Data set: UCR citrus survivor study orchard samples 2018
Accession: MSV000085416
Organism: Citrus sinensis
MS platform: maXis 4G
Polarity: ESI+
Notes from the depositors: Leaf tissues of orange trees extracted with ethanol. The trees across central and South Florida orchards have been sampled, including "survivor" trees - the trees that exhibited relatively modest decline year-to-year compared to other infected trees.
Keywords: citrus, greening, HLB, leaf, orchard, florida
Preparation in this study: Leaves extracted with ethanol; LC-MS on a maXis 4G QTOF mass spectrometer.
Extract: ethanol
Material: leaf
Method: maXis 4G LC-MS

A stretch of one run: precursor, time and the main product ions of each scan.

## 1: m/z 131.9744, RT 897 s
>33% at m/z 86.0959 / 131.9782 / 104.0088.
8-33% at m/z 122.0191 / 99.0064 / 117.9357 / 121.9675 / 88.0128 / 105.0687 / 87.9949 / 114.1316 / 113.9619 / 118.9431 / 90.9471.

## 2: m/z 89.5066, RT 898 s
>33% at m/z 87.0040.
8-33% at m/z 77.9989 / 86.0060 / 82.9958.
<8% at m/z 81.9370 / 88.0058 / 77.0004 / 79.0005.

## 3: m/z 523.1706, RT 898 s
>33% at m/z 265.0843 / 281.0788.
8-33% at m/z 267.1000 / 266.0867 / 299.0883.
<8% at m/z 282.0813 / 213.0534 / 243.0645 / 229.0861 / 163.1476 / 386.1056 / 371.1020 / 416.1041 / 291.0594.

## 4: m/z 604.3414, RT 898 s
>33% at m/z 345.2408 / 349.1425.
8-33% at m/z 346.2436 / 213.0544 / 243.1719 / 350.1417 / 281.0787 / 125.0579.
<8% at m/z 243.0625 / 386.1063 / 491.1504 / 81.0309 / 107.0857 / 387.1077.

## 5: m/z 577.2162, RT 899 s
>33% at m/z 349.1420.
8-33% at m/z 350.1456 / 346.2430 / 345.2429 / 213.0530.
<8% at m/z 243.1723 / 251.0662 / 244.1793 / 347.2465 / 183.0962 / 321.1502 / 281.0775 / 336.9982 / 349.0785.

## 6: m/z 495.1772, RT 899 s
>33% at m/z 265.0832 / 251.0685 / 267.1005.
8-33% at m/z 266.0863 / 213.0551 / 385.0928.
<8% at m/z 229.0891 / 269.0786 / 243.0651 / 252.0692 / 378.1044 / 394.0869 / 268.1088 / 285.1112.

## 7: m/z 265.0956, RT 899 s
>33% at m/z 223.9425 / 248.0634 / 177.0444 / 159.0315 / 213.0501 / 229.0861 / 81.0724 / 182.0742 / 256.0442 / 171.0794 / 173.8752 / 248.0088 / 259.0988 / 221.1212.

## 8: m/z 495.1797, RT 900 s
>33% at m/z 265.0830 / 267.0987 / 251.0696.
8-33% at m/z 266.0849 / 268.1012 / 213.0545.
<8% at m/z 252.0718 / 229.0873 / 269.0796 / 387.1132 / 394.0900 / 187.0393 / 371.0983 / 379.1095.

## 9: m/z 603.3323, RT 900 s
>33% at m/z 345.2401 / 349.1396 / 213.0545.
8-33% at m/z 346.2457 / 243.1741 / 281.0777 / 228.0772 / 125.0573 / 229.0823.
<8% at m/z 350.1429 / 374.0075 / 243.0668 / 258.0965 / 183.0982.

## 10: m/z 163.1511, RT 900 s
>33% at m/z 163.1495 / 107.0848 / 128.0616 / 79.0527 / 128.9504 / 135.1139.
8-33% at m/z 119.0824 / 108.0924 / 161.1317 / 105.0708 / 157.0617 / 81.0690 / 117.0519 / 121.0993.

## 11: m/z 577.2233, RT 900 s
>33% at m/z 349.1403.
8-33% at m/z 350.1455 / 346.2429 / 345.2409.
<8% at m/z 347.2428 / 213.0537 / 229.0873 / 244.1734 / 251.0772 / 259.0979 / 351.1348 / 321.1458 / 125.0587 / 163.1494.

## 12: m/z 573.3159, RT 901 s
>33% at m/z 345.2401 / 349.1422.
8-33% at m/z 243.1719 / 346.2472 / 125.0562 / 213.0577.
<8% at m/z 251.0656 / 81.0301 / 348.0258 / 183.0921 / 571.1241 / 107.0865 / 244.1732 / 228.0739.

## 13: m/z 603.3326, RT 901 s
>33% at m/z 345.2417 / 349.1421.
8-33% at m/z 213.0549 / 346.2428 / 243.1725.
<8% at m/z 228.0834 / 386.1064 / 183.0974 / 229.0845 / 327.1581 / 491.1420 / 182.0724 / 243.0662 / 375.0099.

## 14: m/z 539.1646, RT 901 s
>33% at m/z 281.0789.
8-33% at m/z 299.0913 / 282.0811.
<8% at m/z 213.0570 / 280.1317 / 84.9598 / 283.0797 / 313.1365 / 309.1693 / 243.0642 / 184.9809 / 426.1317 / 284.1234 / 386.1230.

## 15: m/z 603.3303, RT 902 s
>33% at m/z 345.2402 / 349.1415.
8-33% at m/z 213.0550 / 346.2425 / 243.1731 / 125.0571 / 491.1393 / 374.0065.
<8% at m/z 228.0803 / 243.0629 / 244.1816 / 81.0308 / 285.0429 / 147.1147.

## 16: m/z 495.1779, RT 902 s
>33% at m/z 265.0840 / 251.0681.
8-33% at m/z 267.0995 / 266.0888.
<8% at m/z 213.0548 / 268.1020 / 269.0786 / 229.0842 / 385.0909 / 378.1059 / 379.1113 / 285.1161 / 394.0881 / 243.0630.
